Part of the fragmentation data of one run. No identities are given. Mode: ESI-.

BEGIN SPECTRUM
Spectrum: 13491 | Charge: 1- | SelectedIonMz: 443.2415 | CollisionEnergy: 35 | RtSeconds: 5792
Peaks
243.025; 240
277.151; 140
314.238; 405
335.266; 200
337.191; 167
343.295; 260
353.299; 422
381.349; 179
382.697; 218
385.234; 220
387.313; 999
388.132; 305
397.367; 354
399.286; 876
407.375; 634
415.059; 277
424.316; 307
425.464; 775
END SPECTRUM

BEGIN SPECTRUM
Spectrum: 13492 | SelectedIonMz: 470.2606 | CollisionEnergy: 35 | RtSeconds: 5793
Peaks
297.364; 17
328.374; 11
341.237; 36
395.772; 20
396.662; 26
409.084; 23
411.441; 16
415.351; 15
425.269; 44
426.284; 999
427.278; 22
434.329; 42
435.130; 13
440.472; 19
451.382; 221
452.170; 99
453.456; 40
455.186; 45
END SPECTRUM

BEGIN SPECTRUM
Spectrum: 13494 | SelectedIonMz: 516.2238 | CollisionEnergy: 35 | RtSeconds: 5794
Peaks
254.994; 149
305.334; 96
320.963; 99
341.672; 141
398.441; 135
403.389; 108
428.518; 176
431.844; 222
433.061; 163
454.720; 96
469.882; 740
470.487; 490
480.264; 118
498.237; 999
499.503; 171
501.590; 467
509.423; 223
513.219; 493
END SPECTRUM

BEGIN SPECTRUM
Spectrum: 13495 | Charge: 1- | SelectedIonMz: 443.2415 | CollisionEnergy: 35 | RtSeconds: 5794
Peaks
175.114; 83
245.309; 170
294.142; 117
322.333; 102
338.417; 123
380.319; 91
387.472; 999
388.440; 313
389.397; 508
390.129; 279
400.349; 472
408.315; 360
410.445; 167
416.435; 127
425.498; 262
426.342; 435
435.978; 82
439.078; 119
END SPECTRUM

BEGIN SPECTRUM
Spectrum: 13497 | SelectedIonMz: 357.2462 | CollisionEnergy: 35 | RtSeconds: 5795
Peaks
171.110; 20
185.081; 20
187.117; 50
201.127; 20
217.172; 22
229.193; 41
257.112; 62
259.259; 26
271.227; 31
285.085; 39
297.318; 26
311.185; 24
312.960; 31
315.103; 38
323.307; 45
339.283; 999
340.091; 20
341.354; 145
END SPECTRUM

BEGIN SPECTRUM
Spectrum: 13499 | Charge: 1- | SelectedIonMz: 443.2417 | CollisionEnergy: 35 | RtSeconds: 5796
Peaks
192.866; 169
259.117; 155
260.108; 160
278.220; 185
338.365; 111
354.253; 437
370.436; 222
387.421; 999
388.403; 383
389.331; 854
398.063; 128
399.272; 421
400.368; 304
404.053; 137
417.735; 129
425.677; 584
426.389; 138
427.398; 125
END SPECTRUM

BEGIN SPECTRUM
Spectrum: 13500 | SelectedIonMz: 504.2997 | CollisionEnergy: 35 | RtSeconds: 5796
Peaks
175.950; 281
274.228; 175
279.250; 209
353.074; 164
389.195; 169
391.065; 343
393.474; 194
403.379; 635
404.353; 139
447.412; 166
448.361; 145
458.066; 936
459.961; 999
468.472; 320
475.517; 206
486.340; 499
487.241; 275
495.477; 150
END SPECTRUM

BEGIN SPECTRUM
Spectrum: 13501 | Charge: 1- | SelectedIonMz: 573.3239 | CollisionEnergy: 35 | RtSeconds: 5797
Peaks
385.222; 26
421.746; 30
422.453; 32
455.479; 21
473.515; 20
491.221; 24
511.479; 22
512.823; 43
519.523; 999
528.815; 115
529.541; 85
536.312; 27
537.553; 68
541.227; 40
545.734; 35
554.535; 22
555.407; 192
556.361; 29
END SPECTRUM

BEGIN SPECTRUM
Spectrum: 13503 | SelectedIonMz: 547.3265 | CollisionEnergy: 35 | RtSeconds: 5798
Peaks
174.981; 69
377.453; 18
387.420; 137
419.992; 16
441.877; 14
451.325; 11
455.395; 585
473.383; 999
479.410; 19
485.141; 26
493.389; 24
501.514; 16
503.459; 22
511.313; 31
519.396; 15
529.349; 62
540.102; 21
541.286; 20
END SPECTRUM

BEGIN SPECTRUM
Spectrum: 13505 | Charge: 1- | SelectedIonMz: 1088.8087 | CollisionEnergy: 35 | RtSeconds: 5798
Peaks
381.387; 27
469.296; 38
486.509; 31
705.319; 16
712.539; 37
740.737; 185
758.530; 81
760.111; 102
788.169; 52
788.971; 41
836.594; 78
999.049; 90
1022.846; 132
1026.269; 17
1042.743; 999
1044.945; 42
1055.421; 27
1070.549; 96
END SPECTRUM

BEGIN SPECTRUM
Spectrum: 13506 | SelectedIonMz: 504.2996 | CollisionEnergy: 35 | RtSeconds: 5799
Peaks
250.143; 418
264.208; 278
373.163; 255
375.112; 343
416.461; 427
424.142; 226
430.182; 457
455.141; 433
458.028; 720
458.781; 430
459.548; 707
460.556; 493
462.508; 265
468.081; 713
469.229; 445
485.738; 548
486.590; 999
487.385; 300
END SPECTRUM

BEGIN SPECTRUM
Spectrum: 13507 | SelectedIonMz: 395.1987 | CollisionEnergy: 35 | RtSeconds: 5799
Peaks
147.087; 84
295.031; 147
305.151; 212
311.190; 433
315.300; 89
324.331; 147
326.273; 358
331.055; 999
332.867; 73
334.977; 136
339.863; 116
350.199; 165
351.303; 598
356.394; 95
359.047; 266
362.248; 337
377.055; 542
377.692; 593
END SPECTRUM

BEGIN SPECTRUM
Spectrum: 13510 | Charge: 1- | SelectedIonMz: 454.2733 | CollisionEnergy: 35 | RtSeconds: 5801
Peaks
393.002; 14
407.465; 92
408.422; 999
436.345; 22
439.257; 10
END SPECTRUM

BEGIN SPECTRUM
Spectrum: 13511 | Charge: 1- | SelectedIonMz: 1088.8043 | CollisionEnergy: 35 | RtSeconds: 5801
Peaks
459.419; 60
712.845; 129
713.578; 189
741.422; 199
758.489; 311
759.408; 581
761.515; 102
788.644; 216
789.387; 111
790.864; 45
803.491; 48
819.390; 226
1013.639; 52
1042.621; 381
1043.509; 999
1044.165; 125
1045.543; 79
1071.733; 165
END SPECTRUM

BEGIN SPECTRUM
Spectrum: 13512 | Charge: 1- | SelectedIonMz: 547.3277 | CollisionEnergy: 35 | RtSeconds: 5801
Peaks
175.018; 42
387.430; 263
397.436; 12
455.315; 760
455.935; 10
473.420; 999
501.393; 37
503.413; 25
509.430; 17
528.852; 31
529.498; 53
532.249; 13
END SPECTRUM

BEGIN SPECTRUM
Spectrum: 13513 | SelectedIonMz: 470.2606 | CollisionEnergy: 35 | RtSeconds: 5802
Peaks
303.910; 13
341.200; 21
342.086; 11
423.432; 14
424.333; 12
426.341; 999
427.398; 29
432.319; 12
434.072; 15
437.394; 17
439.396; 20
451.339; 221
452.404; 87
453.286; 65
456.427; 10
END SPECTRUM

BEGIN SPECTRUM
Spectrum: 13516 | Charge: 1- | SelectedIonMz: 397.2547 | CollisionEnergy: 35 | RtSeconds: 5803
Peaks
135.083; 52
198.810; 122
267.206; 100
279.030; 59
297.112; 78
302.102; 50
335.387; 192
337.257; 142
343.264; 999
351.258; 289
353.209; 531
361.791; 144
364.098; 125
367.761; 53
369.238; 52
377.326; 106
379.259; 751
380.031; 83
END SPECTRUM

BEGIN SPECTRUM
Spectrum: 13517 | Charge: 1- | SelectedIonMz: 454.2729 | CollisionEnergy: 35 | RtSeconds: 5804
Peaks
408.315; 999
419.249; 11
436.254; 27
END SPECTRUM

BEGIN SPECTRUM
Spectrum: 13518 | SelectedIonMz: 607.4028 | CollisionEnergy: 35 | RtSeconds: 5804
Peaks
268.744; 150
307.369; 125
339.295; 127
381.306; 185
401.174; 90
491.656; 100
493.267; 128
519.480; 143
521.555; 84
523.569; 198
547.410; 464
549.323; 89
561.830; 89
563.480; 615
565.418; 418
575.122; 123
579.430; 93
589.287; 999
END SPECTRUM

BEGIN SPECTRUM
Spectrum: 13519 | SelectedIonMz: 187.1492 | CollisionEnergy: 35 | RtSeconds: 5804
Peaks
64.956; 30
92.893; 110
107.016; 78
111.036; 61
117.070; 15
125.043; 554
127.025; 42
127.844; 26
129.143; 114
141.066; 130
142.889; 999
155.067; 75
156.891; 16
169.080; 229
171.210; 165
END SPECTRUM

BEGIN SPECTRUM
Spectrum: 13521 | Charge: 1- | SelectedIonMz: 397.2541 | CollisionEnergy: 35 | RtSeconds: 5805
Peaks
151.137; 34
187.114; 67
309.148; 35
313.302; 48
314.922; 30
321.236; 34
325.399; 201
328.736; 92
338.138; 44
343.393; 999
353.421; 90
355.059; 52
367.667; 76
369.192; 167
377.378; 77
379.276; 251
380.027; 98
391.241; 38
END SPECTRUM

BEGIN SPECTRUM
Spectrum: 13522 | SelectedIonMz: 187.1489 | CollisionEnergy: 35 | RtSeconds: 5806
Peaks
100.962; 155
102.108; 30
111.012; 34
115.041; 294
116.004; 55
117.067; 83
125.139; 244
131.051; 23
142.839; 999
158.852; 57
168.989; 340
170.968; 157
END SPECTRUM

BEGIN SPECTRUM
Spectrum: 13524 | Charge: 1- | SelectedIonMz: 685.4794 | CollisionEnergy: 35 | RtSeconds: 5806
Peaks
255.252; 999
355.088; 140
373.370; 69
415.115; 140
423.297; 153
447.439; 91
501.430; 73
513.456; 71
609.442; 76
613.452; 93
625.383; 120
639.002; 122
641.549; 73
649.473; 163
665.310; 75
667.778; 217
668.596; 133
675.981; 73
END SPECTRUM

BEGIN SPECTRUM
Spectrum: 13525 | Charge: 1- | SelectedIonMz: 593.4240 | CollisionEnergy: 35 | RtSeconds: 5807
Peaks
184.947; 227
299.028; 308
338.996; 483
501.306; 206
509.497; 264
517.727; 223
520.243; 193
529.241; 286
531.594; 380
537.562; 570
549.544; 713
551.460; 238
556.269; 202
575.394; 999
576.278; 879
577.477; 304
578.384; 389
583.921; 467
END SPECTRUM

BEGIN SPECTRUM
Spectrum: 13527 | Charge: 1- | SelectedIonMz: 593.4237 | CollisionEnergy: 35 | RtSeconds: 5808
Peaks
225.127; 183
299.251; 210
360.936; 215
473.400; 286
499.314; 212
525.293; 330
531.557; 247
533.396; 271
537.692; 290
539.047; 300
549.477; 999
553.442; 177
557.313; 452
558.558; 199
575.089; 374
575.883; 559
577.588; 977
578.676; 513
END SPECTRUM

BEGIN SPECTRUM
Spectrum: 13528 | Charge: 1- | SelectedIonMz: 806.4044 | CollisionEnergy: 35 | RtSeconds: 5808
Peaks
474.236; 34
501.536; 60
603.313; 38
625.886; 46
628.626; 25
649.605; 34
667.583; 33
685.704; 35
711.551; 105
728.464; 248
729.585; 534
756.879; 40
760.296; 88
761.163; 66
762.461; 550
763.425; 999
788.640; 62
789.425; 122
END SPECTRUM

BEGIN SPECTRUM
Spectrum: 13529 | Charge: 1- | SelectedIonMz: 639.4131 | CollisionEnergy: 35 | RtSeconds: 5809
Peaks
231.002; 284
241.101; 198
255.309; 246
403.228; 165
407.410; 999
415.181; 295
449.309; 184
531.152; 579
555.221; 209
565.587; 220
577.578; 195
593.290; 524
595.620; 661
597.750; 158
603.543; 459
621.213; 952
621.947; 319
634.042; 276
END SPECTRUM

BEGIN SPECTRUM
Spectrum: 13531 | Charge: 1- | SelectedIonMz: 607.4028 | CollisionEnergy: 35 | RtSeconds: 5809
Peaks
269.159; 192
270.960; 229
340.820; 128
427.336; 157
447.360; 176
495.279; 164
502.303; 130
535.356; 252
543.094; 138
553.409; 482
561.237; 512
562.873; 240
563.509; 810
565.200; 262
572.371; 284
575.608; 397
589.339; 999
590.242; 190
END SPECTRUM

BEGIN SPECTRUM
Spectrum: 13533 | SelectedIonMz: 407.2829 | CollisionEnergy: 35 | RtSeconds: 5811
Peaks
343.403; 42
389.355; 999
END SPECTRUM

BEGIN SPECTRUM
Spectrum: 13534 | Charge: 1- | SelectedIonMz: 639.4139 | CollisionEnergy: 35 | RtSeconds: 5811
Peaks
231.106; 400
360.060; 245
439.530; 183
453.007; 424
463.495; 221
469.018; 378
485.564; 163
531.455; 241
532.316; 185
551.364; 367
555.274; 999
563.434; 176
577.675; 221
592.507; 384
595.745; 258
598.593; 203
620.673; 415
621.637; 573
END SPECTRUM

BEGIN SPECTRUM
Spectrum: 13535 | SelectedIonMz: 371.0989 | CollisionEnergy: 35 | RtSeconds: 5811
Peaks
188.098; 28
207.051; 72
209.080; 83
216.964; 66
283.292; 37
287.359; 60
289.283; 23
291.282; 44
301.355; 54
325.083; 40
327.254; 200
328.974; 31
335.281; 22
339.328; 31
341.214; 57
343.272; 21
353.093; 999
355.321; 270
END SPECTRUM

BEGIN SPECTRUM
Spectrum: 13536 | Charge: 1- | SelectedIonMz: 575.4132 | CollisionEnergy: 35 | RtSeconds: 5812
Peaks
305.273; 36
372.171; 76
429.279; 44
446.314; 132
478.224; 39
479.168; 89
487.185; 55
492.009; 54
501.130; 51
508.832; 37
512.004; 41
519.618; 999
521.492; 607
529.322; 79
530.751; 125
531.460; 321
539.855; 110
557.333; 77
END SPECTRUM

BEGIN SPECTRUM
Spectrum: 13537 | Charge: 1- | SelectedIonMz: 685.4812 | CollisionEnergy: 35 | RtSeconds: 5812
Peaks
276.974; 29
279.314; 999
407.386; 28
422.910; 29
447.492; 235
449.345; 28
465.539; 38
501.169; 51
531.138; 27
575.285; 29
597.152; 64
607.524; 298
641.497; 74
642.514; 32
643.989; 33
665.900; 36
667.536; 108
668.571; 101
END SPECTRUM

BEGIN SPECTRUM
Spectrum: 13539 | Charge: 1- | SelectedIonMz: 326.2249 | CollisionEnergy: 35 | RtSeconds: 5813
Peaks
106.978; 30
134.950; 999
160.134; 39
174.034; 298
175.117; 98
183.024; 67
184.081; 25
189.126; 281
202.123; 32
204.132; 28
239.244; 53
242.198; 279
257.265; 271
258.219; 40
269.195; 26
282.146; 36
307.282; 49
308.330; 36
END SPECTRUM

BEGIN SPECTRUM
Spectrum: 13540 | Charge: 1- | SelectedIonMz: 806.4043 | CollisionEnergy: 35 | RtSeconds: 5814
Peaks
498.403; 11
499.531; 11
500.484; 29
518.540; 19
653.434; 27
666.574; 28
684.676; 13
692.520; 18
710.539; 56
727.974; 37
728.578; 411
744.444; 11
754.530; 16
759.472; 124
760.489; 28
762.411; 999
788.352; 73
END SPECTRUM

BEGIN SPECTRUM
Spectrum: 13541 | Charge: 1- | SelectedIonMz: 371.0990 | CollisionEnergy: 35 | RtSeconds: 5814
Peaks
112.911; 999
152.923; 25
181.022; 38
206.807; 116
209.080; 112
217.144; 38
234.789; 26
287.084; 39
291.078; 32
301.318; 58
325.280; 64
327.219; 101
335.268; 27
342.821; 35
352.345; 294
353.177; 737
354.753; 32
355.392; 183
END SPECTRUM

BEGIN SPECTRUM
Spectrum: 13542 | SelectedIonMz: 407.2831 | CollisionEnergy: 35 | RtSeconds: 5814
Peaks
329.381; 11
343.424; 47
389.347; 999
END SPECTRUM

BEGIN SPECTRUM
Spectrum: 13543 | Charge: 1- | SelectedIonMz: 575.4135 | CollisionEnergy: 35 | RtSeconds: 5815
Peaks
236.959; 44
275.274; 83
316.337; 51
339.061; 50
407.435; 83
446.391; 242
463.258; 57
480.345; 54
483.326; 44
503.604; 133
507.437; 75
519.568; 999
521.528; 845
529.081; 263
529.926; 65
531.187; 577
557.686; 350
571.330; 63
END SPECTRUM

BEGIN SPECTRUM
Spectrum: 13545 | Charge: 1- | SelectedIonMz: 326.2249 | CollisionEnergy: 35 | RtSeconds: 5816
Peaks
106.968; 31
135.095; 999
147.153; 15
174.087; 298
175.107; 146
183.033; 19
183.963; 18
188.990; 262
202.169; 30
204.174; 29
239.224; 49
242.256; 266
257.226; 288
258.244; 71
298.239; 33
307.314; 73
308.280; 65
311.368; 30
END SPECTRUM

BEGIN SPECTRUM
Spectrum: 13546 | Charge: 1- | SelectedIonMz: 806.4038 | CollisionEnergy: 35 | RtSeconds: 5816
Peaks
499.369; 13
500.483; 12
609.629; 16
635.477; 15
648.577; 13
653.080; 17
653.684; 10
666.511; 39
684.609; 36
710.545; 87
728.444; 521
744.521; 16
759.461; 142
760.532; 48
762.407; 999
778.481; 11
788.469; 82
END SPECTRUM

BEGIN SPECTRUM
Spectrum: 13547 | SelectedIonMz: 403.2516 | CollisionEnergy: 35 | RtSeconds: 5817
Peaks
149.129; 108
152.979; 84
206.138; 164
249.101; 280
303.157; 97
315.149; 102
323.268; 999
339.314; 420
341.199; 142
357.155; 258
358.118; 115
359.060; 839
359.860; 86
363.877; 202
371.654; 296
380.816; 987
385.292; 729
393.476; 92
END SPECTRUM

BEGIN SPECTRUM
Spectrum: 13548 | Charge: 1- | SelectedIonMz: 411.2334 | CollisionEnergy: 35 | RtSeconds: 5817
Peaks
231.253; 70
258.297; 97
259.158; 103
274.007; 45
284.870; 56
297.051; 67
298.304; 67
299.286; 61
339.247; 999
340.308; 84
364.268; 80
365.134; 107
367.245; 273
368.689; 64
379.135; 66
391.652; 186
393.206; 815
395.174; 72
END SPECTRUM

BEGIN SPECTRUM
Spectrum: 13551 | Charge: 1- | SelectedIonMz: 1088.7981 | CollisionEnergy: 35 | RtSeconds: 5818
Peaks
423.331; 41
612.484; 91
627.641; 32
712.517; 45
713.658; 57
714.652; 61
741.720; 66
758.434; 284
759.265; 282
760.659; 37
789.407; 196
831.362; 44
861.380; 59
944.773; 37
951.688; 35
1042.905; 558
1043.757; 999
1071.615; 53
END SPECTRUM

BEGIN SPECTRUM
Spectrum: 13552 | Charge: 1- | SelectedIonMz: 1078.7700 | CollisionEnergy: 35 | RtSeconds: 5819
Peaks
735.660; 12
748.625; 206
749.620; 456
750.637; 999
916.002; 23
978.722; 14
990.866; 24
1004.029; 13
1010.076; 12
1034.154; 10
1059.840; 22
1062.466; 15
1065.759; 15
1074.339; 29
END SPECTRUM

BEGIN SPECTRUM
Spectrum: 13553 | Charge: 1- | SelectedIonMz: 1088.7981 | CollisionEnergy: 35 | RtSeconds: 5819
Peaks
462.361; 53
665.942; 53
713.532; 127
742.516; 95
746.871; 105
759.249; 75
760.682; 193
789.573; 113
790.603; 153
791.763; 59
836.767; 38
953.131; 88
1043.268; 133
1044.551; 999
1045.346; 44
1046.788; 56
1054.257; 129
1073.393; 60
END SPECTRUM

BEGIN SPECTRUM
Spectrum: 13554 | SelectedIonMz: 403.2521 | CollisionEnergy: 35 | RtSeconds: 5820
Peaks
149.053; 50
152.992; 34
169.217; 39
249.055; 131
255.116; 61
298.851; 111
320.208; 55
323.202; 288
339.288; 144
357.431; 74
359.265; 480
367.064; 33
375.280; 122
380.894; 286
384.317; 73
385.383; 384
386.402; 81
387.446; 999
END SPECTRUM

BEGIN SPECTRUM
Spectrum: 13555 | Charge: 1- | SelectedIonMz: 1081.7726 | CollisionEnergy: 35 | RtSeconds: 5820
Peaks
327.289; 14
713.611; 38
715.896; 70
732.648; 49
748.764; 38
749.721; 176
750.669; 999
751.701; 912
753.588; 29
771.619; 17
775.105; 30
967.356; 111
1007.325; 37
1016.795; 33
1037.523; 42
1038.391; 63
1062.427; 115
1078.547; 22
END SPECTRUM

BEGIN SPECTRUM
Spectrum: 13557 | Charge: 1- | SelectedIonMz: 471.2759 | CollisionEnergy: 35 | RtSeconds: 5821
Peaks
159.910; 72
175.006; 322
193.027; 19
295.268; 21
371.329; 191
372.331; 13
385.320; 14
410.993; 10
416.928; 11
425.000; 37
426.330; 40
427.439; 179
435.029; 30
439.343; 999
440.457; 49
452.437; 57
453.360; 57
END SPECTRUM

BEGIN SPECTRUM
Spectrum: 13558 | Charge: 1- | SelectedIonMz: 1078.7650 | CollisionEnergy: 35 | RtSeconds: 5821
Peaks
712.147; 33
712.752; 14
733.930; 10
748.547; 122
749.731; 405
750.572; 999
924.261; 12
934.306; 11
970.953; 21
1016.454; 22
1063.244; 46
END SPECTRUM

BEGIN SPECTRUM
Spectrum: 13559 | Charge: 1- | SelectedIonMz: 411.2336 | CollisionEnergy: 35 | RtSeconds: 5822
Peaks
229.248; 68
258.113; 83
277.104; 60
281.340; 268
283.274; 111
323.260; 90
339.293; 999
349.320; 120
357.371; 247
364.664; 197
365.318; 166
367.400; 305
369.298; 62
390.292; 244
391.457; 90
395.237; 111
396.081; 56
407.366; 55
END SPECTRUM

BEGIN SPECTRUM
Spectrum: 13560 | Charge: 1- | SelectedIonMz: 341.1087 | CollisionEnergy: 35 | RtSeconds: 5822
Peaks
113.001; 105
118.997; 93
125.025; 58
142.986; 105
151.057; 51
161.043; 53
179.046; 515
184.114; 64
208.985; 73
261.228; 54
280.807; 77
285.176; 319
295.023; 114
297.254; 251
298.814; 54
322.307; 313
323.376; 999
324.827; 294
END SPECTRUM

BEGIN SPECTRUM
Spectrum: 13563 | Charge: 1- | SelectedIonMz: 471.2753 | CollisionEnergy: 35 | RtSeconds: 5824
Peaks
160.005; 65
174.982; 252
193.033; 18
295.226; 19
371.437; 170
409.306; 30
425.157; 18
426.294; 65
427.332; 131
439.410; 999
440.378; 28
443.087; 14
452.318; 18
453.303; 30
END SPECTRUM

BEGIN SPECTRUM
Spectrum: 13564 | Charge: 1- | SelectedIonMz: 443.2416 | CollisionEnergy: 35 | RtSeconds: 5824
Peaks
178.956; 165
247.130; 202
259.092; 151
277.144; 405
315.328; 110
324.021; 203
339.350; 189
353.395; 562
366.295; 139
369.413; 161
381.283; 286
387.350; 999
389.334; 206
397.172; 420
399.187; 591
407.229; 381
413.186; 110
425.195; 845
END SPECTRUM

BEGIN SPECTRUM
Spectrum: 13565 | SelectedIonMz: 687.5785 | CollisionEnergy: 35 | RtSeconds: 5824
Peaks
275.012; 47
279.275; 58
281.346; 29
339.222; 40
394.255; 36
424.481; 23
433.206; 29
448.268; 28
511.320; 36
521.566; 29
529.141; 26
594.852; 36
623.684; 41
641.741; 999
643.247; 43
651.701; 63
669.558; 260
671.205; 85
END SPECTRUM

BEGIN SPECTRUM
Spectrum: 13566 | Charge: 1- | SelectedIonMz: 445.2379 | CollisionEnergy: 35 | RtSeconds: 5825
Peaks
233.103; 151
307.351; 44
331.393; 78
335.180; 72
345.402; 45
353.400; 110
355.306; 117
370.801; 52
373.335; 64
381.048; 999
383.181; 57
385.102; 69
388.352; 104
399.277; 148
400.467; 81
409.418; 116
426.921; 108
439.241; 151
END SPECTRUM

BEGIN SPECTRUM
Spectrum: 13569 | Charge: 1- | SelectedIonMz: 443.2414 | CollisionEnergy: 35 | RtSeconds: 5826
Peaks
193.100; 77
259.296; 101
293.100; 125
337.305; 108
351.082; 79
353.376; 465
363.333; 120
369.418; 207
371.453; 112
375.217; 69
380.943; 74
387.329; 999
388.717; 114
389.408; 116
397.367; 176
399.294; 479
407.290; 364
425.285; 443
END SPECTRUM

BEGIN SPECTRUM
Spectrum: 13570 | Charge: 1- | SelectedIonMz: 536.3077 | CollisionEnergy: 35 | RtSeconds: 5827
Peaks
177.862; 142
247.154; 131
288.207; 166
337.230; 167
345.935; 169
349.190; 253
400.365; 124
468.151; 334
482.551; 280
491.387; 163
497.796; 577
500.599; 201
517.513; 488
518.476; 999
519.461; 192
520.536; 243
521.286; 281
522.127; 144
END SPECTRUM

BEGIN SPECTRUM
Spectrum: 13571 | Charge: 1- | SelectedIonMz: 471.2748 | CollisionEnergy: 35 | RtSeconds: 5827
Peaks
160.015; 84
160.798; 16
174.985; 306
176.094; 39
192.954; 24
295.257; 18
371.418; 149
372.332; 80
373.411; 14
428.381; 60
439.306; 999
440.338; 530
441.324; 10
453.546; 34
454.374; 46
455.748; 19
457.368; 16
458.381; 27
END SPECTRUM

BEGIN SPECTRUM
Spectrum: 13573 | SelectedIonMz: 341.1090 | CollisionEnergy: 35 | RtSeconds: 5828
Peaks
112.948; 155
118.935; 135
142.886; 84
179.037; 999
184.110; 42
199.188; 52
204.141; 65
272.314; 44
279.224; 158
281.182; 47
285.119; 176
287.113; 73
294.099; 42
297.117; 269
322.298; 457
323.335; 921
325.120; 318
326.255; 66
END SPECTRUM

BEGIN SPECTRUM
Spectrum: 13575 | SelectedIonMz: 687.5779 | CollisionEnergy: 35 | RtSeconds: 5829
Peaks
280.234; 46
311.039; 42
444.327; 46
448.690; 90
492.393; 46
516.751; 41
603.279; 42
608.840; 63
627.348; 65
629.672; 37
640.195; 94
641.825; 999
643.561; 94
651.982; 69
653.448; 59
669.178; 175
670.448; 131
671.356; 44
END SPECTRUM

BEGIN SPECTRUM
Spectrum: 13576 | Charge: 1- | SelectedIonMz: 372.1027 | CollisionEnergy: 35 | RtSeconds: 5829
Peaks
112.863; 999
113.892; 110
153.155; 40
219.935; 80
246.043; 39
299.254; 66
302.102; 69
326.117; 74
327.400; 365
328.299; 147
330.951; 39
336.240; 45
337.408; 55
340.185; 82
342.222; 60
353.317; 808
354.221; 540
355.348; 188
END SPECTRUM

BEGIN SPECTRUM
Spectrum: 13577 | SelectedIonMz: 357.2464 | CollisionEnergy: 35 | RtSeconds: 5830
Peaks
187.112; 65
201.168; 24
215.076; 40
243.123; 55
255.167; 24
257.215; 43
271.274; 68
273.211; 20
285.293; 78
287.317; 16
299.365; 32
301.206; 32
310.980; 17
315.369; 17
323.195; 58
329.130; 17
339.261; 999
341.186; 135
END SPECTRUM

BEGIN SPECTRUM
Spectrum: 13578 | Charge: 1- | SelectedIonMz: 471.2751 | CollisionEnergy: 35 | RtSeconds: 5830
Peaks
160.027; 73
174.972; 326
176.070; 57
193.155; 26
296.336; 12
371.379; 173
372.460; 59
428.306; 61
439.335; 999
440.372; 390
453.250; 22
453.950; 13
454.830; 13
457.393; 52
END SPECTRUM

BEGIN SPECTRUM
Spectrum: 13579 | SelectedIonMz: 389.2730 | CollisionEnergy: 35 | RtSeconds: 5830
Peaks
371.312; 999
372.300; 113
373.325; 115
374.458; 19
END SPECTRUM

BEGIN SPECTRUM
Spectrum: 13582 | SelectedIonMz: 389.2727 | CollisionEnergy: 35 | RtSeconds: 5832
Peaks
371.302; 999
372.372; 120
373.330; 107
END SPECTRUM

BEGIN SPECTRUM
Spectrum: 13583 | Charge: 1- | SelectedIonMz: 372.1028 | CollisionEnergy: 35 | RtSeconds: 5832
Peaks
113.967; 64
146.033; 63
181.192; 87
192.087; 84
200.905; 84
210.239; 66
229.035; 55
292.345; 107
299.877; 131
318.224; 74
327.365; 258
328.244; 184
339.004; 131
344.291; 123
353.190; 904
354.215; 999
355.372; 430
356.363; 123
END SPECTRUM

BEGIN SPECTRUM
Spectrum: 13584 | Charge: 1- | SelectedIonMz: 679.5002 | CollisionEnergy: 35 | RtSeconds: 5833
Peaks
271.224; 999
317.083; 196
407.460; 227
426.389; 162
497.108; 139
499.501; 128
517.228; 194
539.563; 315
570.689; 147
595.713; 165
605.771; 254
607.538; 457
611.134; 174
633.385; 238
635.436; 726
641.016; 209
661.434; 625
662.678; 132
END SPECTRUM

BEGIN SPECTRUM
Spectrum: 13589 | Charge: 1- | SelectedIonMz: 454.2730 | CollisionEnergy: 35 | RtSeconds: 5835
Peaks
408.356; 999
410.240; 12
435.365; 21
436.154; 85
END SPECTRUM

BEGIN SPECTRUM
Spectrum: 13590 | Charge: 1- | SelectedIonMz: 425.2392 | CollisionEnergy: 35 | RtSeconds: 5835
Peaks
219.258; 76
242.216; 135
245.302; 81
271.194; 55
306.370; 48
337.266; 48
340.938; 60
349.351; 44
353.165; 412
365.305; 57
370.785; 54
378.766; 54
389.360; 58
392.299; 83
393.312; 57
405.098; 45
407.423; 999
409.832; 64
END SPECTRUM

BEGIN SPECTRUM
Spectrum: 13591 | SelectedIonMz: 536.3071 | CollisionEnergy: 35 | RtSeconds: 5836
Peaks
225.223; 164
272.778; 232
298.318; 364
320.996; 135
323.287; 147
345.266; 173
396.880; 163
400.383; 220
474.385; 357
475.966; 236
490.477; 572
491.529; 206
492.455; 372
494.546; 334
499.541; 265
518.470; 999
521.288; 279
536.302; 400
END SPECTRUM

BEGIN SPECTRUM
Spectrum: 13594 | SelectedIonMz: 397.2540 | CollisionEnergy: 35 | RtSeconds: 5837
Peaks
148.953; 48
239.152; 107
284.240; 90
291.309; 48
297.339; 56
312.366; 56
335.323; 144
343.332; 999
351.347; 61
353.694; 207
355.015; 73
359.281; 67
367.291; 155
369.229; 49
370.453; 98
377.436; 111
379.231; 665
380.203; 63
END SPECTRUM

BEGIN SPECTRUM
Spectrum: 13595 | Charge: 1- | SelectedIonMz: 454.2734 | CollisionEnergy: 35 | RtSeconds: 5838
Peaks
407.431; 79
408.360; 999
435.294; 11
436.213; 52
END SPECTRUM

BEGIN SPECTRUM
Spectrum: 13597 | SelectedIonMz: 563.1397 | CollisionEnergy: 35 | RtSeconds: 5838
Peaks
266.902; 13
269.078; 999
293.150; 13
311.156; 45
371.355; 24
431.165; 282
443.225; 15
475.980; 23
478.490; 11
491.529; 14
504.309; 15
516.227; 15
519.303; 45
521.227; 24
543.001; 12
544.447; 11
545.383; 39
546.230; 16
END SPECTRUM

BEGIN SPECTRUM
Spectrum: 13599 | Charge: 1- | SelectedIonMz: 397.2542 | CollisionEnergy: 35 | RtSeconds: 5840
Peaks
194.874; 95
255.065; 86
285.092; 86
325.292; 436
331.355; 125
335.365; 85
337.253; 431
339.401; 220
343.361; 988
351.423; 248
353.173; 433
354.126; 183
356.118; 177
361.127; 105
369.212; 120
371.137; 98
379.148; 999
380.038; 454
END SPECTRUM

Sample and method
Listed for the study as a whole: Petroselinum crispum, blank sample
Mass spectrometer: LTQ-FT (Thermo Fisher Scientific)
Run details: treatment: cultivation shelf grown; tissue: root; organism: Petroselinum crispum
Study: LC-MS analysis of parsley
